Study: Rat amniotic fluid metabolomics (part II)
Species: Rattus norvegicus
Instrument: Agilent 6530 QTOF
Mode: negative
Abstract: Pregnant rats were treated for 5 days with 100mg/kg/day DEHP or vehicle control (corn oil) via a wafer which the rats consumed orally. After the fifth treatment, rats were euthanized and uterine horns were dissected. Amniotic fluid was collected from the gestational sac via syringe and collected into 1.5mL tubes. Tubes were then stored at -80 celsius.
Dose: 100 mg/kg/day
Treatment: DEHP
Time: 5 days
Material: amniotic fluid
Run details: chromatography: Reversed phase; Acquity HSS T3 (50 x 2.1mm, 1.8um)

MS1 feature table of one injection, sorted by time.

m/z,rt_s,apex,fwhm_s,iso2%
407.044,948,1.2e3,5,-
527.046,948,1.0e3,5,-
160.842,948,2.3e3,107,-
365.077,948,2.3e3,6,35
459.058,948,2.0e3,5,-
637.226,948,1.7e3,5,-
219.847,948,1.7e3,86,-
165.018,948,1.5e3,5,-
381.041,948,1.3e3,3,-
173.926,948,1.2e3,36,-
221.843,949,1.3e3,88,-
233.863,950,1.2e3,31,-
280.149,950,1.2e3,7,-
278.152,951,3.6e3,5,-
267.848,951,1.6e3,100,-
300.136,951,1.5e3,5,-
378.151,951,1.1e3,4,-
372.133,951,1.5e3,4,-
512.268,952,1.9e3,11,-
217.865,952,1.3e3,22,-
134.891,952,1.2e3,11,-
269.840,952,1.1e3,41,-
331.155,953,3.2e3,5,-
134.866,953,1.9e3,19,-
293.139,953,1.6e3,5,-
224.062,955,1.3e3,49,-
232.917,956,1.6e3,3,-
238.931,956,1.0e3,60,-
253.143,957,1.5e3,4,-
265.851,960,1.7e3,77,-
224.061,962,1.6e3,7,-
178.972,966,1.6e3,30,-
224.064,966,1.5e3,2,-
146.934,966,1.1e3,6,-
304.213,969,3.5e3,5,-
257.819,969,1.7e3,29,-
280.168,970,1.0e3,6,-
187.874,970,9.6e2,22,-
255.822,971,1.6e3,17,-
217.866,971,1.2e3,14,-
290.197,971,1.1e3,7,-
211.917,971,9.1e2,35,-
170.941,972,9.8e2,16,-
267.159,973,1.7e3,8,-
239.904,973,1.1e3,14,-
233.864,973,1.1e3,22,-
257.818,975,1.4e3,8,-
146.938,977,1.2e3,10,-
134.891,979,1.5e3,47,-
267.115,982,4.3e3,4,-
217.865,982,1.3e3,50,-
119.908,984,1.3e3,42,-
146.935,984,1.3e3,10,-
230.956,984,9.3e2,16,-
131.946,985,1.1e3,31,-
248.962,986,2.1e3,174,-
238.931,986,9.3e2,19,-
224.059,988,1.3e3,6,-
257.819,989,1.3e3,22,-
101.936,989,1.1e3,63,-
178.971,990,1.2e3,13,-
152.978,993,1.4e3,112,-
230.954,993,9.7e2,4,-
294.884,994,1.0e3,25,-
229.144,994,1.4e3,5,-
201.889,996,1.2e3,81,-
238.077,996,9.2e2,22,-
146.935,997,1.3e3,4,-
173.926,999,1.1e3,44,-
231.931,1000,9.9e2,22,-
225.066,1002,9.5e2,30,-
173.924,1003,1.2e3,4,-
239.128,1006,1.5e3,7,-
269.840,1007,9.3e2,12,-
180.973,1008,3.7e3,760,-
219.849,1008,1.2e3,4,-
178.974,1008,1.4e3,7,-
239.903,1009,9.9e2,54,-
232.915,1010,2.1e3,95,-
173.927,1010,1.4e3,3,-
233.862,1012,1.0e3,46,-
244.137,1013,1.1e3,6,-
309.170,1013,1.1e3,5,-
372.901,1016,1.3e3,49,-
146.939,1016,1.2e3,6,-
248.964,1017,1.9e3,4,-
201.148,1018,1.4e3,16,-
239.127,1018,2.0e3,6,-
230.955,1019,1.1e3,25,-
238.931,1019,1.1e3,109,-
178.968,1022,1.3e3,8,-
295.108,1024,2.9e3,5,-
233.864,1025,1.0e3,10,-
113.989,1026,9.3e2,11,-
180.897,1027,1.0e3,4,-
146.934,1028,1.2e3,8,-
178.968,1028,1.2e3,3,-
306.920,1029,9.2e2,11,-
163.898,1030,1.7e3,12,-
257.819,1030,1.4e3,64,-
347.186,1030,1.5e3,6,-
267.848,1030,1.0e3,14,-
207.932,1031,1.4e3,38,-
230.955,1031,9.8e2,6,-
372.897,1031,9.6e2,7,-
255.080,1032,2.3e3,6,-
279.866,1032,1.4e3,21,-
528.293,1032,1.1e3,6,-
235.924,1034,1.5e3,121,-
217.864,1034,9.8e2,5,-
146.936,1035,1.5e3,17,-
178.972,1036,1.4e3,11,-
300.903,1036,1.1e3,53,-
440.886,1036,1.1e3,4,-
233.863,1036,1.2e3,30,-
256.191,1037,9.7e2,6,-
265.849,1038,1.3e3,6,-
230.957,1039,1.0e3,3,-
345.145,1039,1.1e3,5,-
119.908,1040,1.5e3,31,-
217.866,1040,1.1e3,29,-
136.862,1040,1.1e3,26,-
377.158,1040,1.9e3,5,-
420.250,1041,2.0e3,5,-
187.133,1041,9.7e2,8,-
410.220,1041,9.5e2,5,-
440.888,1042,1.2e3,108,-
149.994,1042,1.7e3,3,-
194.081,1042,1.6e3,6,-
230.960,1044,9.3e2,4,-
293.175,1046,4.6e3,5,-
288.619,1047,9.6e2,10,-
239.904,1048,9.2e2,16,-
201.889,1048,1.1e3,47,-
68.996,1049,1.2e3,23,-
178.969,1049,1.2e3,4,-
327.135,1050,1.1e3,7,-
265.852,1051,1.6e3,18,-
531.308,1052,9.9e2,5,-
541.338,1053,1.5e3,5,-
230.957,1053,1.1e3,5,-
178.966,1053,1.0e3,3,-
192.928,1055,9.1e2,39,-
238.079,1055,1.0e3,13,-
170.870,1056,1.1e3,154,-
211.917,1057,9.8e2,83,-
309.170,1057,2.3e3,6,-
300.901,1057,1.0e3,10,-
265.850,1059,1.5e3,6,-
224.062,1060,2.1e3,157,-
134.891,1061,1.6e3,44,-
361.164,1061,1.4e3,4,-
239.903,1061,9.8e2,32,-
129.936,1062,1.4e3,96,-
178.971,1063,1.2e3,5,-
221.946,1064,3.1e3,519,-
207.932,1064,1.2e3,11,-
201.890,1064,1.0e3,11,-
225.066,1065,9.9e2,11,-
125.873,1065,9.3e2,8,-
280.621,1066,1.1e3,33,-
232.915,1066,1.9e3,54,-
178.967,1067,1.0e3,3,-
154.994,1067,9.1e2,3,-
279.616,1069,1.0e3,7,-
288.620,1069,9.2e2,32,-
233.865,1070,1.1e3,7,-
230.955,1071,1.3e3,38,-
229.873,1071,9.3e2,6,-
129.973,1072,1.3e3,7,-
217.864,1072,1.2e3,6,-
207.933,1073,1.2e3,13,-
257.822,1073,1.1e3,9,-
378.917,1074,1.6e3,129,-
295.154,1074,1.1e3,5,-
235.858,1074,1.0e3,26,-
265.852,1075,1.6e3,51,-
957.970,1075,2.2e3,77,-
956.974,1075,1.4e3,10,-
120.039,1075,1.1e3,2,-
269.839,1075,1.1e3,6,-
207.929,1076,1.2e3,5,-
269.842,1077,1.0e3,28,-
238.079,1077,9.5e2,15,-
136.893,1077,9.2e2,13,-
215.164,1078,1.6e3,16,-
233.862,1079,1.3e3,37,-
243.160,1079,2.4e3,5,-
525.343,1079,1.9e3,4,-
134.865,1080,2.2e3,135,-
152.978,1080,1.2e3,19,-
146.935,1081,1.4e3,19,-
309.171,1082,1.3e3,6,-
178.970,1082,1.2e3,12,-
178.967,1083,1.1e3,16,-
281.863,1084,1.0e3,41,-
152.979,1084,1.2e3,42,-
238.076,1088,9.8e2,18,-
201.889,1089,1.3e3,47,-
146.933,1089,1.2e3,4,-
178.970,1089,1.1e3,5,-
280.622,1090,1.3e3,13,-
161.044,1090,9.7e2,4,-
279.869,1093,1.2e3,4,-
146.936,1093,1.1e3,6,-
239.903,1093,9.8e2,24,-
541.338,1094,4.6e3,5,9
531.309,1094,2.3e3,5,51
136.862,1095,9.2e2,24,-
219.847,1096,1.8e3,128,-
279.866,1097,1.3e3,52,-
207.930,1097,1.3e3,2,-
175.959,1097,1.3e3,132,-
682.151,1098,1.8e3,7,-
650.137,1098,1.3e3,7,48
658.167,1098,1.2e3,5,-
271.835,1098,9.5e2,49,-
221.843,1099,1.3e3,166,-
215.161,1099,1.3e3,2,-
154.973,1100,9.6e2,5,-
238.077,1100,9.6e2,6,-
280.622,1102,1.6e3,50,-
306.918,1102,9.9e2,10,-
316.947,1102,9.3e2,68,-
631.240,1103,1.7e3,5,-
178.966,1103,1.2e3,7,-
235.925,1103,1.2e3,7,-
207.934,1103,1.1e3,9,-
146.933,1105,1.2e3,2,-
134.891,1106,1.9e3,5,-
300.903,1107,1.3e3,57,-
241.147,1107,9.6e2,5,-
229.180,1107,9.8e2,15,-
238.932,1108,9.4e2,16,-
136.861,1108,9.2e2,34,-
267.849,1109,1.3e3,77,-
104.954,1109,1.3e3,73,-
136.893,1110,9.6e2,14,-
134.893,1111,1.7e3,4,-
215.165,1111,1.6e3,16,-
257.819,1112,1.4e3,51,-
134.865,1112,2.2e3,4,-
440.888,1112,1.2e3,70,-
230.956,1113,1.1e3,15,-
265.851,1113,1.7e3,19,-
211.917,1113,1.0e3,28,-
270.207,1114,3.2e3,5,-
178.967,1114,1.1e3,7,-
541.338,1117,4.6e3,4,-
235.923,1117,1.4e3,50,-
531.309,1118,2.3e3,5,44
134.864,1118,2.1e3,5,-
283.114,1118,1.3e3,23,-
395.244,1119,1.9e3,5,-
215.869,1119,1.8e3,327,-
431.220,1119,1.7e3,5,55
178.969,1119,1.1e3,5,-
134.881,1120,1.9e3,10,-
283.111,1120,1.4e3,14,-
279.867,1121,1.5e3,51,-
207.930,1121,1.1e3,14,-
233.862,1121,1.5e3,59,-
230.956,1126,9.2e2,10,-
291.161,1127,1.1e3,5,-
145.928,1127,1.7e3,176,-
257.817,1128,1.2e3,4,-
235.858,1128,9.4e2,29,-
349.166,1129,4.8e3,5,-
265.853,1129,1.3e3,9,-
134.891,1129,2.1e3,12,-
393.230,1130,1.2e3,5,-
134.865,1130,2.1e3,11,-
207.934,1130,1.2e3,13,-
215.164,1130,1.1e3,24,-
368.889,1130,1.1e3,49,-
269.840,1131,1.3e3,62,-
230.955,1131,1.0e3,26,-
281.864,1132,9.4e2,23,-
300.903,1133,1.1e3,18,-
271.835,1134,1.1e3,19,-
134.883,1136,1.9e3,6,-
609.325,1136,1.8e3,5,-
627.285,1137,2.2e3,5,-
152.978,1137,1.5e3,69,-
219.850,1137,1.3e3,4,-
599.297,1137,1.0e3,4,-
173.926,1137,1.8e3,56,-
192.928,1137,9.5e2,38,-
300.900,1138,1.1e3,5,-
293.176,1139,1.1e3,7,-
224.061,1140,2.1e3,22,-
154.985,1140,1.1e3,4,-
134.864,1140,1.8e3,17,-
178.964,1141,9.6e2,4,-
265.855,1141,1.2e3,6,-
300.903,1142,1.3e3,55,-
134.892,1143,2.1e3,17,-
146.935,1143,1.4e3,52,-
281.863,1143,1.1e3,60,-
387.286,1144,1.3e3,5,-
294.883,1145,1.0e3,8,-
129.972,1146,1.1e3,58,-
257.819,1150,1.6e3,48,-
238.078,1151,1.2e3,18,-
238.931,1151,1.2e3,43,-
134.884,1152,2.2e3,9,-
92.928,1154,1.4e3,97,-
378.918,1154,1.7e3,103,-
207.931,1155,1.1e3,8,-
232.915,1157,2.3e3,110,-
248.962,1157,2.0e3,116,-
136.892,1157,1.1e3,7,-
316.948,1157,1.0e3,11,-
282.099,1158,2.8e3,5,-
136.894,1159,1.0e3,3,-
271.834,1161,1.2e3,22,-
136.862,1161,9.5e2,43,-
146.933,1162,1.3e3,15,-
233.862,1162,1.5e3,27,-
523.325,1162,1.1e3,6,-
207.928,1162,9.9e2,3,-
368.889,1162,9.6e2,52,-
235.858,1163,1.1e3,40,-
316.946,1165,9.5e2,21,-
175.959,1166,1.3e3,38,-
288.620,1166,1.0e3,6,-
556.326,1166,3.2e3,4,-
134.864,1167,2.0e3,11,-
372.901,1167,1.6e3,156,-
238.931,1168,9.5e2,18,-
215.164,1168,1.1e3,6,-
219.847,1169,1.7e3,39,-
136.893,1169,1.1e3,4,-
221.843,1171,1.1e3,27,-
217.865,1171,1.3e3,66,-
134.892,1172,2.5e3,13,-
995.660,1173,1.8e3,4,53
255.822,1174,1.4e3,37,-
146.932,1174,1.4e3,2,-
154.988,1174,1.2e3,8,-
134.888,1175,2.4e3,4,-
233.861,1175,1.5e3,8,-
207.931,1175,1.1e3,17,-
265.852,1175,1.4e3,61,-
229.181,1175,1.4e3,40,-
581.241,1176,1.4e3,7,-
132.944,1176,1.2e3,25,-
175.957,1176,1.1e3,6,-
134.864,1177,2.0e3,16,-
190.928,1177,1.8e3,11,-
176.958,1177,9.6e2,11,-
224.062,1178,1.7e3,68,-
233.862,1179,1.7e3,6,-
165.895,1179,1.0e3,24,-
166.924,1179,2.1e3,471,-
243.196,1179,1.5e3,10,-
513.297,1179,1.4e3,5,-
238.929,1179,1.0e3,4,-
523.327,1180,3.0e3,4,-
235.859,1180,1.2e3,21,-
378.920,1180,1.4e3,3,-
207.933,1181,1.2e3,6,-
281.127,1181,9.2e2,10,-
269.839,1182,1.0e3,8,-
229.176,1182,1.3e3,5,-
192.928,1183,1.1e3,46,-
211.918,1183,1.0e3,71,-
238.932,1183,9.9e2,4,-
271.836,1184,1.2e3,21,-
257.819,1185,1.5e3,29,-
154.973,1185,1.1e3,6,-
155.000,1185,9.1e2,5,-
498.927,1186,1.3e3,14,-
146.934,1186,1.3e3,7,-
134.888,1187,2.4e3,4,-
164.836,1187,9.2e2,7,-
136.861,1188,9.7e2,8,-
215.871,1188,1.7e3,7,-
219.850,1188,1.3e3,5,-
187.875,1188,1.0e3,7,-
269.841,1189,1.3e3,8,-
178.958,1189,1.1e3,4,-
238.078,1189,1.1e3,7,-
433.259,1190,2.2e3,4,-
229.180,1190,1.1e3,6,-
207.931,1190,1.1e3,3,-
244.971,1190,9.4e2,18,-
345.167,1191,1.7e3,5,-
345.171,1191,1.5e3,5,-
407.138,1191,1.0e3,5,-
271.063,1192,1.2e3,4,-
301.095,1193,1.3e3,5,-
300.067,1193,1.1e3,5,-
591.322,1193,1.1e3,5,-
624.261,1193,1.9e3,5,-
642.178,1193,1.2e3,4,-
651.485,1193,1.1e3,4,-
110.976,1194,2.6e3,318,-
611.290,1194,2.4e3,5,28
542.333,1194,1.9e3,6,-
